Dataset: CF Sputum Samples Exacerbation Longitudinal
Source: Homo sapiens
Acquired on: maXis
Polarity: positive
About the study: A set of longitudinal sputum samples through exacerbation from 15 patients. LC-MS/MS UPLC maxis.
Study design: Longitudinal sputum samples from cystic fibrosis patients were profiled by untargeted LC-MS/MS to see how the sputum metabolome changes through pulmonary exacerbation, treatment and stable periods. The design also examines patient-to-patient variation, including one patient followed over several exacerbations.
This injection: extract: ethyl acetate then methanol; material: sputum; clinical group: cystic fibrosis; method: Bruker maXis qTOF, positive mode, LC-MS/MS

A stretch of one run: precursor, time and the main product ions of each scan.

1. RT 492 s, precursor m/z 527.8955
                     mz    Relative intensity %
                257.163                      39
                313.213                      77
                321.214                      84
                322.209                      52
                339.227                      77
                357.240                      51
                365.889                      34
                379.789                      35
                382.939                      38
                385.838                      38
                391.188                      33
                397.274                      39
                398.441                      39
                399.770                      38
                402.783                      31
                410.287                      31
                460.146                      36
                462.356                      33
                464.310                      34
                478.330                      97
                479.333                      39
                504.360                     100

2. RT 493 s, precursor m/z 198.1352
                     mz    Relative intensity %
                101.085                      39
                126.106                      18
                138.955                      68
                140.961                      44
                156.969                      93
                157.961                      43
                158.971                      38
                161.020                      47
                174.975                     100
                175.979                      31
                176.980                      44
                179.956                      61
                192.983                      34

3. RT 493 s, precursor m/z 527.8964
                     mz    Relative intensity %
                129.990                      24
                184.075                      26
                220.939                      20
                234.924                      20
                236.026                      21
                272.149                      22
                313.210                      43
                322.220                      35
                331.224                      20
                339.220                      82
                357.229                      26
                380.280                      24
                384.909                      21
                398.791                      21
                399.776                      21
                400.273                      25
                405.800                      23
                440.234                      23
                449.953                      29
                478.335                     100
                483.243                      26
                524.809                      26

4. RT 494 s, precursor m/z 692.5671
                     mz    Relative intensity %
                184.077                     100
                200.956                      11
                223.041                      10
                237.150                      11
                240.922                      10
                262.940                       9
                264.929                       9
                286.955                      12
                317.910                      11
                331.266                      10
                337.266                       9
                340.886                      11
                357.167                      12
                445.103                       9
                454.342                      14
                490.242                       9
                540.790                       9
                558.736                      11
                561.808                       9
                672.708                       9
                690.488                      10
                692.574                       9

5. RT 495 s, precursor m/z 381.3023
                     mz    Relative intensity %
                 95.086                      42
                 99.028                      52
                105.112                      48
                112.029                      92
                131.003                     100
                133.065                      34
                135.002                      37
                141.167                      39
                145.100                      40
                146.065                      35
                158.961                      36
                231.160                      34
                241.927                      34
                290.903                      41
                295.203                      35
                308.926                      35
                323.229                      54
                324.237                      39
                331.225                      82
                341.245                      63
                342.244                      38
                359.245                      37

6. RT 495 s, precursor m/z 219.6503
                     mz    Relative intensity %
                 84.955                      14
                 98.975                      40
                112.990                      62
                123.116                      19
                131.003                     100
                133.012                      18
                133.042                      19
                134.038                      19
                134.945                      25
                134.994                      23
                137.092                      19
                149.011                      40
                151.018                      22
                156.061                      23
                167.027                      23
                180.937                      13
                218.102                      20

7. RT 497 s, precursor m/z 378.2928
                     mz    Relative intensity %
                 95.086                      26
                112.029                     100
                114.027                      33
                199.034                      33
                217.142                      40
                218.938                      38
                223.057                      56
                224.055                      62
                245.161                      97
                276.884                      29
                299.916                      34
                315.145                      32
                323.229                      52
                327.725                      32
                337.178                      35
                339.184                      33
                339.221                      38
                341.236                      78
                342.229                      28
                357.242                      31
                369.243                      27
                376.282                      28

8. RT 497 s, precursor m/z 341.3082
                     mz    Relative intensity %
                125.987                      19
                131.007                      31
                149.136                      34
                202.087                      28
                213.134                      36
                223.092                      32
                225.121                      55
                230.936                      33
                261.052                      42
                272.882                      30
                284.305                      28
                297.917                      37
                297.941                      42
                301.092                      29
                307.103                      35
                313.194                      64
                316.833                      39
                321.221                      39
                322.226                      42
                323.230                      19
                324.229                      47
                339.226                     100

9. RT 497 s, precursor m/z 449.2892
                     mz    Relative intensity %
                146.986                      23
                170.022                      37
                180.954                      33
                217.999                      31
                230.942                      29
                284.916                      27
                296.897                      34
                307.295                      30
                313.212                      33
                321.198                      22
                339.223                     100
                340.228                      41
                355.090                      26
                355.304                      23
                359.234                      23
                359.276                      34
                363.244                      23
                369.208                      29
                381.865                      35
                392.257                      27
                427.199                      29
                447.308                      23

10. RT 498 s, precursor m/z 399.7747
                     mz    Relative intensity %
                135.007                      39
                194.939                      57
                224.944                      29
                253.120                      32
                264.090                      32
                293.180                      39
                296.198                      31
                313.198                      40
                318.094                      29
                321.133                      33
                321.210                      54
                321.240                      36
                323.173                      32
                327.891                      31
                328.807                      42
                331.221                      47
                339.223                     100
                349.223                      39
                354.868                      31
                355.221                      35
                357.242                      33
                360.216                      34

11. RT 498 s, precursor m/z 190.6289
                     mz    Relative intensity %
                108.906                      34
                134.099                      38
                135.095                      33
                149.118                     100
                150.122                      38
                158.946                      22
                161.111                      31
                173.113                      19
                174.123                      32
                175.009                      32

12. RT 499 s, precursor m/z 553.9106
                     mz    Relative intensity %
                223.964                      16
                241.980                      16
                272.142                      17
                312.198                      17
                321.210                      34
                339.226                      77
                340.233                      21
                343.244                      24
                361.202                      19
                392.864                      17
                393.795                      19
                400.777                      17
                405.207                      17
                412.785                      22
                414.729                      16
                421.795                      19
                423.214                      17
                478.339                      32
                504.355                     100
                505.350                      40
                506.367                      38
                507.494                      20

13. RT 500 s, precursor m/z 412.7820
                     mz    Relative intensity %
                109.099                      13
                149.015                      13
                163.016                      20
                250.152                      12
                260.156                      14
                272.149                      15
                301.146                      16
                314.068                      15
                318.876                      13
                321.211                      53
                322.214                      20
                323.225                      20
                325.205                      26
                325.266                      12
                337.225                      13
                339.226                     100
                340.228                      25
                341.280                      15
                345.222                      14
                357.229                      29
                358.233                      23
                411.271                      13

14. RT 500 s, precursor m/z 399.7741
                     mz    Relative intensity %
                112.035                      23
                125.009                      29
                153.171                      27
                213.114                      22
                224.112                      24
                226.155                      30
                249.262                      30
                254.162                      27
                256.156                      25
                264.977                      28
                295.200                      30
                313.210                      67
                321.216                      73
                322.215                      25
                323.228                      27
                331.221                      36
                337.211                      22
                339.224                     100
                358.236                      24
                378.291                      41
                378.796                      25
                379.294                      30

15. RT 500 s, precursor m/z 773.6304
                     mz    Relative intensity %
                127.006                       3
                164.007                       4
                184.076                     100
                185.080                       7
                186.077                       4
                195.004                       5
                313.230                       3
                340.224                       3
                412.787                       4
                413.271                      35
                414.269                      13
                415.185                       4
                416.789                       5
                418.808                       3
                421.803                       4
                478.343                       3
                504.354                       6
                591.941                       3
                626.496                       3
                770.614                       8
                771.594                       4
                773.629                       4

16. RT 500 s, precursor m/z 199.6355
                     mz    Relative intensity %
                100.079                      44
                103.031                      78
                111.064                      37
                112.996                      64
                114.090                      23
                128.960                      44
                131.003                      50
                131.045                      50
                139.956                      46
                140.958                      88
                143.947                      54
                149.019                      56
                156.964                     100
                157.961                      62
                170.123                      54
                174.971                      32
                176.973                      31
                184.094                      33
                188.978                      24
                194.990                      40

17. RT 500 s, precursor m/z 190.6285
                     mz    Relative intensity %
                106.079                      39
                130.068                      40
                131.910                      24
                133.962                      39
                134.098                      36
                136.052                      25
                145.026                      69
                149.119                     100
                150.098                      39
                151.045                      47
                152.108                      28
                158.089                      29
                174.128                      31

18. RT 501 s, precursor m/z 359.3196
                     mz    Relative intensity %
                 95.088                     100
                 96.107                      19
                 97.103                      17
                103.079                      33
                109.103                      59
                110.101                      23
                111.117                      23
                113.135                      20
                117.092                      24
                123.047                      18
                123.116                      56
                125.132                      19
                131.007                      17
                137.135                      51
                138.140                      20
                210.089                      18
                228.147                      21
                255.128                      19
                285.278                      21
                341.301                      22
                342.315                      19
                342.358                      17

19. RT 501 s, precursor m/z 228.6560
                     mz    Relative intensity %
                100.995                      26
                131.004                     100
                132.006                       9
                146.051                      24
                149.011                      17
                172.034                      28
                184.097                      15
                197.113                      26
                199.116                      15
                219.079                      24

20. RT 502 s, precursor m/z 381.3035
                     mz    Relative intensity %
                112.030                      95
                112.987                      44
                114.024                      72
                123.118                      51
                131.005                      84
                134.996                      64
                136.108                      41
                138.993                      45
                149.019                      45
                153.013                      51
                179.020                      41
                223.049                      65
                224.053                      82
                323.233                      78
                324.231                      68
                341.241                      92
                342.247                      59
                343.257                      43
                359.254                     100
                360.252                      68
                361.264                      48
                363.236                      74

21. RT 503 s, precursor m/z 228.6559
                     mz    Relative intensity %
                 97.995                      12
                 98.977                      16
                109.110                      30
                112.989                      20
                131.003                     100
                133.108                      18
                149.012                      67
                161.060                       9
                167.020                      19
                184.107                       4
                198.989                      12
                212.116                      17

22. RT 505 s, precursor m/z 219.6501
                     mz    Relative intensity %
                 46.988                      23
                 91.052                      21
                 95.088                      25
                 98.976                      38
                109.101                      26
                112.998                      24
                116.984                      16
                126.088                      14
                131.003                     100
                146.087                      24
                149.014                      67
                151.045                      20
                161.096                      20
                170.965                      17
                180.948                      15
                204.160                      12

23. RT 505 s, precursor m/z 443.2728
                     mz    Relative intensity %
                107.014                      14
                109.103                      17
                149.019                      16
                157.144                      13
                232.945                      16
                244.951                      14
                313.261                      15
                323.230                      48
                324.231                      14
                339.229                      16
                341.114                      17
                341.240                      79
                342.243                      21
                343.202                      13
                343.240                      14
                357.235                      14
                359.252                     100
                360.259                      25
                361.278                      16
                377.272                      19
                383.154                      15
                441.326                      14

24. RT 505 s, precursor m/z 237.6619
                     mz    Relative intensity %
                 98.975                      26
                100.992                      49
                109.099                      12
                112.993                      18
                128.116                      24
                131.002                     100
                149.013                      71
                149.075                      11
                150.979                      19
                152.959                      16
                167.025                      26
                200.951                      29
                203.984                       7
                206.027                      18
                217.145                      27
                218.929                      22

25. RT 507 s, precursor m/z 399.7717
                     mz    Relative intensity %
                160.927                      34
                194.937                      30
                245.163                      38
                283.262                      43
                284.060                      38
                296.181                      30
                304.906                      31
                311.208                      38
                313.202                      43
                314.206                      36
                321.216                     100
                322.204                      31
                331.222                      45
                339.226                      45
                340.221                      48
                341.297                      41
                343.190                      33
                366.224                      33
                370.218                      34
                372.750                      31
                378.300                      32
                378.800                      34

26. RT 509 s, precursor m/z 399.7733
                     mz    Relative intensity %
                124.998                      28
                137.064                      27
                158.041                      34
                162.948                      48
                163.019                      27
                184.067                      25
                240.101                      33
                277.288                      27
                295.199                      25
                317.205                      26
                320.870                      27
                321.215                      81
                331.215                      46
                332.224                      26
                337.216                      30
                339.226                     100
                343.205                      26
                358.153                      28
                360.295                      26
                361.312                      34
                397.310                      27
                397.465                      33

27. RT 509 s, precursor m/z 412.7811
                     mz    Relative intensity %
                118.980                      18
                124.125                      16
                140.960                      26
                141.091                      17
                146.993                      16
                159.049                      20
                162.942                      17
                180.964                      16
                262.253                      16
                274.149                      16
                280.229                      18
                281.169                      17
                313.210                      18
                321.215                      50
                322.221                      40
                337.217                      18
                339.223                     100
                340.221                      17
                341.240                      39
                344.216                      18
                357.234                      28
                358.236                      22

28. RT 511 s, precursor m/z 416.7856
                     mz    Relative intensity %
                104.110                      50
                108.081                      46
                111.112                      47
                158.933                      54
                172.013                      48
                172.122                      45
                190.019                      48
                240.036                      55
                259.986                      55
                302.891                      56
                313.201                      52
                319.204                      47
                321.220                     100
                331.208                      55
                337.212                      86
                339.224                      45
                343.195                      81
                344.190                      48
                354.865                      49
                363.255                      56
                371.221                      55
                398.291                      54

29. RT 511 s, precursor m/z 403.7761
                     mz    Relative intensity %
                125.002                      34
                151.013                      38
                151.978                      44
                222.115                      34
                233.121                      31
                278.911                      43
                279.214                      42
                319.194                      40
                320.214                      35
                323.252                      31
                331.229                      41
                336.820                      35
                337.215                      35
                339.224                      52
                343.200                      83
                344.204                      38
                345.218                      68
                346.215                      38
                355.223                      31
                361.210                     100
                377.178                      42
                403.778                      39

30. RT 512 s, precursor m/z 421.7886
                     mz    Relative intensity %
                135.007                      62
                138.063                      79
                220.944                      93
                240.923                     100
                274.145                      81
                292.909                      73
                309.220                      91
                311.215                      58
                312.888                      55
                319.186                      57
                323.211                      55
                324.236                      65
                331.204                      56
                335.167                      62
                337.215                      65
                339.227                      82
                343.199                      69
                360.859                      58
                374.273                      69
                401.211                      60
                401.319                      56
                403.766                      65

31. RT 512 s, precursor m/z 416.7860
                     mz    Relative intensity %
                136.054                      27
                163.014                      37
                164.935                      30
                172.122                      33
                184.078                      26
                220.945                      36
                294.908                      44
                296.092                      38
                319.202                      42
                320.913                      27
                321.230                      28
                327.230                      28
                329.201                      28
                337.209                      53
                339.233                      55
                340.872                      37
                343.198                     100
                348.145                      28
                354.868                      29
                388.168                      30
                406.282                      30
                410.827                      34

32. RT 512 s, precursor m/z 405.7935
                     mz    Relative intensity %
                184.074                      37
                208.006                      46
                216.978                      37
                236.996                      38
                242.918                      39
                262.237                      37
                266.171                      51
                293.178                      46
                295.200                      67
                314.231                      44
                320.214                      47
                321.231                      39
                323.246                      81
                331.223                      65
                335.164                      37
                336.086                      39
                337.208                      88
                340.222                      41
                343.199                     100
                361.193                      38
                361.255                      39
                363.195                      42

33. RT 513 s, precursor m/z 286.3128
                     mz    Relative intensity %
                131.004                     100
                131.066                      18
                161.991                      93
                187.120                      98
                189.803                      39
                218.932                      93
                222.928                      84
                234.939                      91

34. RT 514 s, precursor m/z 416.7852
                     mz    Relative intensity %
                104.107                      38
                119.095                      43
                132.987                      39
                138.058                      44
                149.019                      41
                166.069                      35
                241.008                      36
                274.175                      62
                285.154                      47
                285.201                      50
                296.709                      38
                300.885                      40
                319.208                      39
                325.208                      38
                327.214                      37
                337.209                      37
                341.272                      38
                343.193                      48
                343.221                      37
                344.195                     100
                357.246                      46
                391.158                      45

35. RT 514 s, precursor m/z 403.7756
                     mz    Relative intensity %
                104.106                      31
                125.004                      38
                132.996                      41
                193.030                      31
                279.164                      33
                291.286                      35
                312.198                      31
                313.218                      46
                319.200                      71
                320.189                      39
                320.923                      39
                328.223                      50
                337.209                      56
                338.214                      39
                339.218                      33
                343.202                     100
                356.843                      33
                359.261                      37
                360.284                      48
                361.209                      37
                362.111                      33
                363.248                      35

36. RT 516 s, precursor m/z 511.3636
                     mz    Relative intensity %
                128.951                      26
                173.082                      25
                181.085                      23
                200.962                      15
                208.100                      24
                229.052                      22
                254.283                      20
                283.329                      14
                306.953                      22
                342.881                      22
                346.780                      17
                366.807                      24
                384.838                      15
                416.007                      16
                419.252                      15
                450.819                      17
                464.352                      16
                469.013                      18
                471.136                      19
                504.346                      22
                509.400                      18
                511.367                     100

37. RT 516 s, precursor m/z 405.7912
                     mz    Relative intensity %
                104.110                      48
                125.002                      40
                184.078                      46
                222.088                      37
                250.184                      39
                264.278                      43
                265.220                      41
                268.174                      39
                277.172                      43
                279.127                      37
                319.199                      40
                321.214                      52
                331.214                      92
                337.207                      43
                339.048                      42
                341.243                      44
                343.201                     100
                345.218                      46
                354.194                      63
                361.225                      46
                362.247                      39
                363.214                      42

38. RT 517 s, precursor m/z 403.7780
                     mz    Relative intensity %
                111.121                      42
                158.046                      50
                221.235                      55
                232.924                      42
                233.900                      57
                240.193                      40
                250.045                      60
                274.894                      43
                313.208                      58
                319.205                      83
                324.236                      49
                329.211                     100
                331.209                      49
                337.209                      49
                338.213                      45
                343.202                      41
                344.190                      47
                346.220                      45
                360.904                      55
                361.200                      56
                401.203                      41
                401.462                      42

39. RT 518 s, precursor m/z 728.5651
                     mz    Relative intensity %
                121.103                      20
                125.129                      21
                149.131                      25
                184.076                     100
                208.146                      20
                263.240                      19
                337.276                      94
                338.282                      28
                339.285                      39
                340.291                      21
                392.288                      20
                392.317                      20
                448.852                      19
                521.813                      19
                531.789                      20
                538.797                      21
                569.528                      20
                587.544                      20
                622.781                      25
                625.545                      19
                668.210                      20
                669.488                      30

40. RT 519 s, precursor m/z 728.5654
                     mz    Relative intensity %
                125.004                      20
                153.126                      19
                184.077                     100
                237.153                      20
                273.046                      23
                287.265                      20
                294.321                      20
                307.307                      19
                337.276                      87
                338.290                      40
                339.294                      64
                343.139                      23
                345.251                      19
                390.276                      21
                392.304                      37
                413.278                      22
                577.276                      21
                610.736                      21
                662.675                      23
                669.491                      25
                683.496                      20
                728.559                      35

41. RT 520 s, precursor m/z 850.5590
                     mz    Relative intensity %
                150.979                      37
                158.966                      28
                184.074                      54
                222.124                      26
                295.127                      26
                347.284                      31
                389.306                      32
                413.263                      32
                567.885                      33
                664.603                      26
                723.500                      39
                746.555                      27
                768.564                      26
                779.638                      27
                782.574                     100
                783.578                      62
                784.574                      26
                787.560                      38
                793.485                      28
                794.815                      26
                809.039                      26
                819.631                      26

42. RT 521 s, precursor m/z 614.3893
                     mz    Relative intensity %
                 99.048                      23
                126.054                      19
                138.057                      76
                139.056                      22
                168.066                      93
                186.078                      27
                187.082                      20
                193.091                      23
                204.090                      30
                204.117                      20
                205.088                      40
                252.275                      30
                264.271                      70
                347.299                      24
                366.143                     100
                367.144                      60
                381.290                      19
                408.857                      22
                520.517                      45
                521.513                      39
                571.234                      21
                610.894                      19

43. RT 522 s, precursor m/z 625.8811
                     mz    Relative intensity %
                129.990                      23
                169.071                      30
                226.961                      23
                264.273                     100
                265.276                      94
                329.154                      24
                363.168                      29
                366.143                      27
                490.524                      36
                497.247                      28
                498.281                      27
                502.503                      74
                519.797                      23
                520.513                      47
                520.550                      28
                538.280                      24
                616.380                      38
                616.872                      25
                617.371                      30
                617.401                      29
                617.870                      31
                623.049                      31

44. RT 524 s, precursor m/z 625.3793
                     mz    Relative intensity %
                168.069                      32
                197.812                      37
                204.083                      33
                216.925                      34
                262.918                      36
                263.137                      42
                264.272                     100
                301.158                      40
                360.896                      33
                367.150                      34
                381.294                      33
                444.885                      41
                497.753                      37
                502.502                      81
                503.521                      41
                519.788                      31
                616.387                      69
                616.875                      58
                617.873                      32
                622.041                      89
                623.048                      44
                625.388                      37

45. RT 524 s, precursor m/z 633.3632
                     mz    Relative intensity %
                138.056                      23
                158.963                      26
                226.955                      44
                308.905                      30
                311.141                      34
                321.050                      24
                362.923                      24
                366.137                      65
                367.142                      24
                367.917                      34
                369.189                      26
                430.920                      51
                449.093                      27
                522.828                      34
                542.294                      34
                557.227                      24
                596.790                      29
                598.881                      29
                599.419                      24
                631.307                      27
                631.484                      26
                633.370                     100

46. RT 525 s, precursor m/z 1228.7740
                     mz    Relative intensity %
                204.092                      15
                366.141                     100
                367.153                      23
                368.153                      16
                369.159                      11
                503.524                      11
                520.508                      16
                521.513                      12
                528.190                      16
                529.209                       9
                538.521                      11
                539.523                      16
                682.566                       9
                811.095                       9
                845.638                      13
                850.524                      10
                862.674                      10
                876.583                      10
               1039.810                       9
               1120.616                      12
               1180.577                      14
               1210.786                      13

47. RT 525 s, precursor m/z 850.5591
                     mz    Relative intensity %
                146.982                      21
                184.079                      42
                184.102                      21
                216.067                      18
                265.272                      24
                403.391                      21
                534.855                      29
                599.506                      19
                674.346                      19
                715.541                      19
                723.514                      20
                725.466                      18
                779.543                      18
                782.575                     100
                783.577                      26
                784.602                      31
                787.627                      20
                796.622                      26
                807.998                      24
                809.563                      23
                846.553                      22
                850.571                      18

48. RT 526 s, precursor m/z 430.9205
                     mz    Relative intensity %
                 90.978                      25
                 95.086                      32
                 97.966                      31
                125.002                      42
                136.933                      33
                158.967                     100
                159.969                      48
                184.075                      34
                209.083                      31
                226.955                      29
                228.123                      36
                260.021                      39
                271.126                      44
                281.162                      36
                321.212                      56
                328.226                      42
                329.230                      27
                339.231                      30
                340.872                      27
                357.242                      30
                384.292                      34
                429.312                      28

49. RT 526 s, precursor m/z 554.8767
                     mz    Relative intensity %
                117.092                      29
                197.077                      42
                216.952                      40
                255.122                      40
                279.120                      35
                322.193                      42
                330.929                      44
                332.949                      33
                398.879                      32
                405.792                      41
                412.786                      29
                420.251                      46
                485.236                      44
                504.352                      30
                507.089                      40
                507.793                      30
                510.820                      33
                515.346                      32
                549.582                      32
                552.333                      32
                553.190                      34
                554.880                     100

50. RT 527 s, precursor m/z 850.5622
                     mz    Relative intensity %
                184.074                      33
                349.252                      21
                367.173                      23
                390.760                      22
                403.367                      20
                406.234                      23
                421.235                      20
                466.877                      21
                477.251                      20
                504.350                      20
                549.442                      22
                570.858                      20
                588.800                      20
                650.528                      20
                666.462                      21
                714.264                      22
                782.574                     100
                782.758                      20
                783.575                      45
                784.580                      21
                820.649                      28
                847.671                      23

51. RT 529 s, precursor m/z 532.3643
                     mz    Relative intensity %
                128.956                      20
                177.124                      18
                200.951                      15
                242.915                      13
                262.931                      38
                288.876                      15
                289.262                       8
                325.183                      17
                329.237                       9
                350.239                       9
                368.314                      10
                434.897                      16
                440.860                      20
                465.227                      17
                466.233                      10
                467.811                      16
                468.806                      20
                490.370                      11
                516.503                      17
                530.244                      13
                530.276                      16
                532.365                     100

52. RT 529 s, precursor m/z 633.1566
                     mz    Relative intensity %
                129.988                      29
                158.966                      50
                179.034                      27
                184.078                      28
                211.207                      24
                226.954                      76
                228.953                      30
                269.924                      24
                270.978                      26
                276.153                      20
                278.914                      21
                329.255                      24
                332.215                      20
                385.870                      24
                404.923                      22
                459.839                      24
                482.819                      33
                537.869                      37
                549.190                      22
                589.389                      26
                625.496                      34
                633.155                     100

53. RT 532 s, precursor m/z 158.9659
                     mz    Relative intensity %
                118.072                      52
                130.049                      54
                131.061                      36
                145.075                      69
                146.084                     100

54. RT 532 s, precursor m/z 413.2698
                     mz    Relative intensity %
                136.008                      39
                146.978                      38
                181.089                      41
                187.090                      43
                189.022                      47
                225.055                      43
                258.880                      46
                300.891                      52
                305.233                      39
                307.197                      39
                308.258                      38
                321.215                      74
                327.214                      41
                339.158                      45
                339.228                     100
                343.236                      39
                346.224                      39
                357.234                      33
                360.262                      40
                365.238                      39
                371.169                      50
                411.485                      39

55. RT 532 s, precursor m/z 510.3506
                     mz    Relative intensity %
                 97.030                      53
                135.007                      44
                177.111                      29
                240.925                      40
                278.137                      31
                309.024                      33
                372.228                      60
                395.867                      29
                398.875                      64
                415.276                      36
                419.252                      52
                441.345                      25
                442.303                      44
                455.310                      33
                465.258                      43
                471.205                      34
                472.389                      29
                483.186                      42
                483.567                      25
                507.337                      44
                508.365                      35
                510.351                     100

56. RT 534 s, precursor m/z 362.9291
                     mz    Relative intensity %
                 90.980                      47
                140.963                      29
                158.966                     100
                226.957                      67
                227.948                      35
                249.885                      26
                296.054                      30
                300.878                      26
                303.140                      70
                303.233                      26
                337.109                      23
                341.241                      42
                343.146                      32
                344.977                      20
                359.250                      62
                360.254                      54
                360.318                      33
                361.184                      39

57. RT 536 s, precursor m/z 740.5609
                     mz    Relative intensity %
                146.983                      25
                164.009                      17
                184.076                     100
                337.120                      24
                379.202                      17
                400.283                      17
                413.267                      29
                502.310                      17
                534.795                      17
                535.502                      19
                556.819                      17
                579.267                      19
                603.533                      25
                631.348                      21
                669.558                      18
                681.488                      50
                683.477                      19
                684.461                      20
                684.501                      21
                695.484                      26
                738.549                      17
                740.568                      66

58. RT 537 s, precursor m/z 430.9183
                     mz    Relative intensity %
                140.982                      26
                158.965                     100
                170.994                      24
                244.923                       3
                300.975                      13
                301.901                      37
                311.309                      25
                312.311                      16
                315.191                      26
                319.200                      33
                321.205                      27
                327.221                      25
                329.201                      22
                339.224                      24
                345.232                      16
                361.206                      10
                362.266                      25
                385.170                      20
                385.233                      16
                414.348                      27
                429.168                      29
                429.328                      22

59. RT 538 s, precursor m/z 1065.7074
                     mz    Relative intensity %
                186.076                      41
                204.090                     100
                205.093                      26
                285.060                      23
                365.957                      20
                366.145                      52
                367.154                      18
                465.215                      18
                492.165                      20
                503.501                      19
                520.513                      31
                521.507                      24
                528.202                      17
                682.584                      20
                683.562                      17
                700.591                      17
                783.778                      17
                794.603                      31
                863.610                      21
                932.724                      23
               1047.648                      17
               1047.710                      22

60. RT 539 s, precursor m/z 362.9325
                     mz    Relative intensity %
                131.002                      38
                158.965                     100
                159.159                      10
                161.053                      21
                165.091                      35
                175.025                       7
                184.188                      41
                212.052                      29
                226.955                      64
                264.165                      27
                278.908                      27
                289.100                      23
                300.878                      47
                301.213                      16
                360.254                      19
                361.155                      22
                361.169                      32
                361.267                      23
                361.376                      25

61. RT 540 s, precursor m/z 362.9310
                     mz    Relative intensity %
                 63.046                      52
                 90.978                      98
                158.965                      68
                162.052                      60
                226.952                      94
                227.123                     100
                230.057                      75
                282.877                      89
                300.888                      79
                306.207                      87
                346.209                      54
                347.162                      78
                361.312                      79

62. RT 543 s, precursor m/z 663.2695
                     mz    Relative intensity %
                129.986                      23
                223.068                      28
                282.178                      20
                308.912                      20
                335.207                      22
                441.044                      20
                441.186                      20
                476.290                      21
                511.198                      22
                565.255                      58
                566.350                      22
                607.376                      27
                621.318                     100
                622.318                      37
                623.329                      23
                643.299                      75
                644.296                      27
                644.340                      20
                661.277                      23
                661.501                      23
                661.545                      24
                663.260                      23

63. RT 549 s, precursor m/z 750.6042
                     mz    Relative intensity %
                164.011                       7
                184.074                      47
                225.162                       7
                267.269                       8
                298.907                       7
                307.310                       8
                337.284                       9
                338.275                       7
                340.317                       6
                360.327                      10
                363.297                      10
                392.286                       9
                411.202                       7
                413.271                     100
                413.322                       7
                414.272                      23
                415.207                       6
                415.275                      14
                431.287                       7
                654.779                       7
                707.513                       8
                747.607                       8
